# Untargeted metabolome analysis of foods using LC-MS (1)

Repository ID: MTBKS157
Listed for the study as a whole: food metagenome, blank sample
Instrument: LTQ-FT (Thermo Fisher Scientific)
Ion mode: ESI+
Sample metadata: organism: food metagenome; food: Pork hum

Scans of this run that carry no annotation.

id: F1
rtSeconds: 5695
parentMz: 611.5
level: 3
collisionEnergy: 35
mzs: [185.2, 283.4, 295.3, 305.5, 328.0, 365.4, 371.3, 385.7, 389.6, 391.5, 393.3, 395.4, 423.3, 435.4, 439.3, 453.7, 457.8, 459.6, 477.8, 495.2, 501.7, 513.6, 519.3, 521.3, 537.3, 555.5, 557.7, 593.5]
intensities: [6, 5, 6, 12, 8, 8, 11, 16, 22, 16, 17, 5, 14, 20, 9, 6, 4, 54, 20, 17, 15, 14, 19, 4, 48, 14, 11, 100]

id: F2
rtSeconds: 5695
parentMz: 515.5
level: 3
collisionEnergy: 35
mzs: [144.6, 271.4, 281.2, 303.4, 320.1, 403.6, 405.5, 423.4, 473.6, 497.8]
intensities: [97, 26, 67, 37, 62, 61, 71, 61, 100, 35]

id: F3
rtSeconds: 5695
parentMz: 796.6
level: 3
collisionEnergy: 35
mzs: [778.7, 793.3]
intensities: [84, 100]

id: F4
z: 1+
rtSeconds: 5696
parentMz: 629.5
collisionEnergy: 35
mzs: [383.5, 457.5, 499.5, 515.7, 519.4, 555.5, 573.6, 593.0, 593.7, 611.6]
intensities: [4, 3, 3, 14, 3, 9, 4, 4, 9, 100]

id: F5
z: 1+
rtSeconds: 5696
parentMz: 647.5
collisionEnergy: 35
mzs: [335.4, 547.5, 611.7, 629.6]
intensities: [4, 4, 15, 100]

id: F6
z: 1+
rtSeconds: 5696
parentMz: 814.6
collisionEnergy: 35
mzs: [778.4, 796.4]
intensities: [9, 100]

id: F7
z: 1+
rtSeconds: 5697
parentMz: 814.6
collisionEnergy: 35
mzs: [639.3, 676.6, 766.5, 770.5, 779.2, 796.2, 797.6]
intensities: [8, 16, 8, 26, 33, 19, 100]

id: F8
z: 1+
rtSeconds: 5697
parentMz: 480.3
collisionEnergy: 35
mzs: [194.9, 289.1, 300.2, 313.1, 320.6, 324.1, 337.2, 339.4, 347.3, 350.3, 361.2, 384.4, 392.3, 406.4, 413.4, 417.4, 438.7, 444.6, 445.6, 462.2, 462.9, 463.6, 465.4]
intensities: [33, 14, 18, 30, 24, 20, 22, 33, 72, 29, 15, 50, 100, 37, 12, 30, 47, 46, 9, 88, 19, 78, 15]

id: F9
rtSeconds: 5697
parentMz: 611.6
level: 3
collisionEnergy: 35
mzs: [225.1, 293.5, 297.3, 311.4, 335.1, 345.5, 351.2, 365.4, 371.6, 384.6, 385.6, 403.6, 407.8, 425.7, 427.0, 439.6, 445.6, 447.6, 449.7, 457.4, 481.6, 501.4, 519.5, 529.2, 537.4, 555.5, 575.6, 593.6]
intensities: [9, 10, 19, 12, 12, 7, 25, 9, 9, 11, 55, 6, 9, 21, 20, 18, 11, 6, 10, 28, 26, 49, 71, 10, 81, 100, 28, 92]

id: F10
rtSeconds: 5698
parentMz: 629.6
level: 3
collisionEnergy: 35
mzs: [195.2, 265.3, 387.7, 401.5, 411.5, 417.9, 423.2, 461.4, 501.3, 513.7, 519.0, 519.7, 529.6, 555.5, 611.5]
intensities: [4, 19, 11, 33, 13, 6, 3, 10, 10, 10, 12, 16, 9, 29, 100]

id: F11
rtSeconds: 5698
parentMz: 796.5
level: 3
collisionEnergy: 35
mzs: [778.3]
intensities: [100]

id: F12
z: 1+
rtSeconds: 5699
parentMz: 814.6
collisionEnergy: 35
mzs: [459.0, 696.7, 796.5]
intensities: [4, 4, 100]
